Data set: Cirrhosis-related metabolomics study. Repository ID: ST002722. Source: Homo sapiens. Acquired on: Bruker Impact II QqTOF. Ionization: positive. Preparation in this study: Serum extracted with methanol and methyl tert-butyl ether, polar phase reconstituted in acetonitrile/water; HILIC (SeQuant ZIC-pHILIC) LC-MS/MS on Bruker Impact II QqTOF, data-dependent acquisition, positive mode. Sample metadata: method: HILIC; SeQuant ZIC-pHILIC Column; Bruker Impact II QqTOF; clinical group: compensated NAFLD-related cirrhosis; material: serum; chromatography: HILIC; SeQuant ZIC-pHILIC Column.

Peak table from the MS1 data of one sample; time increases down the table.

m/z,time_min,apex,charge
141.091,33.53,5.3e2,-
229.199,33.57,9.1e2,-
200.164,33.57,5.5e2,-
101.061,33.57,5.4e2,-
283.265,33.59,6.9e2,-
382.084,33.59,4.5e2,-
172.132,33.60,3.6e2,-
166.097,33.64,8.8e2,-
168.072,33.64,6.2e2,-
432.285,33.64,4.6e2,-
226.074,33.70,5.1e2,-
89.060,33.73,5.7e2,-
269.213,33.73,5.5e2,-
313.276,33.73,3.7e2,-
420.333,33.73,7.5e2,-
391.285,33.73,5.0e2,-
283.268,33.76,6.4e2,-
227.177,33.79,6.2e2,-
229.201,33.79,4.7e2,-
344.228,33.79,6.7e2,-
171.101,33.79,6.6e2,-
723.937,33.79,5.8e2,-
376.347,33.83,9.8e2,-
153.065,33.83,6.6e2,-
113.072,33.83,5.1e2,-
426.215,33.83,4.8e2,-
330.216,33.83,4.8e2,-
388.254,33.83,4.3e2,-
561.312,33.85,5.0e2,-
126.066,33.88,6.3e2,-
199.169,33.88,6.1e2,-
168.069,33.91,5.6e2,-
269.213,33.91,4.6e2,-
117.092,33.91,4.5e2,-
153.064,33.91,4.1e2,-
493.149,33.94,4.9e2,-
226.179,33.94,4.1e2,-
244.191,33.95,4.2e2,-
345.208,33.99,8.9e2,-
115.113,33.99,8.2e2,-
